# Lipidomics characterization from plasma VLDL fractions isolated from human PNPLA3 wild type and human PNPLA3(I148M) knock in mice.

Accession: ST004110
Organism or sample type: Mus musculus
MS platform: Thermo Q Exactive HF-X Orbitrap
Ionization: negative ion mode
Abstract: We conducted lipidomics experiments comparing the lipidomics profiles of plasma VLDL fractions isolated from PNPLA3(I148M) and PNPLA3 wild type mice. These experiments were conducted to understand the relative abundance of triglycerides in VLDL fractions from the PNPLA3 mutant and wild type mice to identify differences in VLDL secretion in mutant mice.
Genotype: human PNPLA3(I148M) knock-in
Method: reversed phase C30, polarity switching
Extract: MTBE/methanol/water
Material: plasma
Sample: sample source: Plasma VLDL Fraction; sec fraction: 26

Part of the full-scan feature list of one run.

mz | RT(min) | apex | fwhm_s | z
301.1152 | 15.92 | 7.9e4 | 11 | -
209.1542 | 15.92 | 7.5e4 | 56 | -
514.9215 | 15.92 | 7.2e4 | 13 | -
555.4982 | 15.92 | 6.6e4 | 31 | -
793.6298 | 15.93 | 9.4e4 | 40 | -
371.9016 | 15.93 | 9.3e4 | 24 | -
248.8305 | 15.93 | 8.7e4 | 5 | -
203.0601 | 15.93 | 7.0e4 | 65 | -
508.8940 | 15.93 | 6.7e4 | 16 | -
344.0910 | 15.95 | 8.7e4 | 55 | -
294.1793 | 15.95 | 7.4e4 | 9 | -
859.6277 | 15.96 | 1.7e5 | 11 | -
315.0819 | 15.96 | 7.6e4 | 12 | -
1029.8726 | 15.98 | 8.7e4 | 8 | -
249.9638 | 15.99 | 1.8e5 | 12 | -
224.9585 | 15.99 | 1.4e5 | 24 | -
586.8379 | 15.99 | 7.0e4 | 19 | -
260.9161 | 16.01 | 9.5e4 | 90 | -
731.6239 | 16.01 | 8.7e4 | 13 | -
346.9973 | 16.01 | 8.1e4 | 6 | -
248.8281 | 16.02 | 9.2e4 | 9 | -
758.9429 | 16.04 | 7.6e4 | 9 | -
735.5826 | 16.05 | 1.1e5 | 11 | -
292.0906 | 16.05 | 8.1e4 | 26 | -
800.6268 | 16.06 | 1.3e5 | 5 | 1
744.5540 | 16.06 | 1.1e5 | 13 | -
372.1271 | 16.06 | 8.2e4 | 34 | -
348.8591 | 16.08 | 7.0e4 | 19 | -
882.6251 | 16.09 | 2.5e5 | 11 | 1
249.9638 | 16.09 | 1.3e5 | 5 | -
304.9144 | 16.09 | 1.0e5 | 96 | -
250.1602 | 16.09 | 9.2e4 | 31 | -
358.0866 | 16.09 | 6.7e4 | 11 | -
429.1353 | 16.11 | 7.8e4 | 10 | -
540.9241 | 16.11 | 7.7e4 | 7 | -
658.8194 | 16.11 | 6.5e4 | 6 | -
852.6570 | 16.12 | 1.3e5 | 7 | 1
514.9221 | 16.12 | 6.8e4 | 12 | -
804.5772 | 16.12 | 6.6e4 | 4 | -
609.5579 | 16.14 | 1.1e5 | 6 | -
455.4112 | 16.14 | 7.9e4 | 10 | -
249.1203 | 16.14 | 7.9e4 | 10 | -
897.6313 | 16.15 | 6.6e4 | 9 | -
212.9649 | 16.15 | 6.5e4 | 21 | -
840.9463 | 16.17 | 8.1e4 | 71 | -
677.5456 | 16.18 | 1.1e5 | 9 | -
349.8742 | 16.18 | 8.0e4 | 8 | -
325.1845 | 16.20 | 1.0e5 | 83 | -
224.9561 | 16.20 | 1.0e5 | 9 | -
231.1102 | 16.20 | 8.7e4 | 93 | -
301.1156 | 16.20 | 7.1e4 | 6 | -
498.7849 | 16.21 | 2.5e5 | 8 | -
258.9165 | 16.21 | 1.8e5 | 28 | -
352.8542 | 16.21 | 1.6e5 | 11 | -
247.9834 | 16.21 | 1.1e5 | 16 | -
248.8294 | 16.21 | 9.7e4 | 15 | -
225.8970 | 16.21 | 8.4e4 | 10 | -
235.9192 | 16.21 | 8.3e4 | 119 | -
427.9716 | 16.21 | 7.0e4 | 17 | -
560.8759 | 16.23 | 2.8e5 | 5 | -
562.8743 | 16.23 | 1.7e5 | 15 | -
250.9807 | 16.23 | 1.5e5 | 21 | -
248.9374 | 16.26 | 1.6e5 | 14 | -
762.6019 | 16.26 | 7.1e4 | 15 | -
249.1165 | 16.27 | 7.9e4 | 5 | -
582.8820 | 16.29 | 6.6e4 | 22 | -
652.8290 | 16.30 | 1.1e5 | 35 | -
888.6788 | 16.33 | 1.0e5 | 5 | -
249.2143 | 16.33 | 8.9e4 | 9 | -
212.9105 | 16.35 | 1.9e5 | 7 | -
249.9639 | 16.35 | 1.6e5 | 22 | -
224.9562 | 16.35 | 1.3e5 | 6 | -
590.8979 | 16.38 | 7.2e4 | 11 | -
301.1153 | 16.39 | 8.0e4 | 8 | -
248.8262 | 16.39 | 7.5e4 | 4 | -
560.8761 | 16.40 | 2.4e5 | 4 | -
350.8676 | 16.40 | 2.4e5 | 11 | -
257.9395 | 16.40 | 2.3e5 | 66 | -
845.6668 | 16.40 | 1.1e5 | 13 | -
498.7846 | 16.42 | 2.4e5 | 14 | -
352.8543 | 16.42 | 1.2e5 | 6 | -
552.9421 | 16.42 | 6.6e4 | 5 | -
280.0900 | 16.43 | 1.1e5 | 229 | -
468.4509 | 16.43 | 7.0e4 | 16 | -
778.5768 | 16.45 | 1.6e5 | 7 | 1
828.5923 | 16.45 | 1.6e5 | 7 | 1
455.4109 | 16.45 | 7.5e4 | 8 | -
292.0901 | 16.46 | 6.9e4 | 16 | -
376.0681 | 16.46 | 6.6e4 | 12 | -
262.9896 | 16.48 | 8.7e4 | 40 | -
719.5868 | 16.49 | 7.4e4 | 9 | -
793.6293 | 16.49 | 6.7e4 | 12 | -
232.9319 | 16.51 | 1.0e5 | 30 | -
371.9015 | 16.51 | 7.7e4 | 23 | -
248.9367 | 16.52 | 1.2e5 | 11 | -
568.8936 | 16.52 | 8.0e4 | 14 | -
250.1606 | 16.54 | 9.9e4 | 7 | -
539.5048 | 16.54 | 8.3e4 | 18 | -
840.9457 | 16.54 | 6.9e4 | 33 | -
342.0537 | 16.54 | 6.8e4 | 23 | -
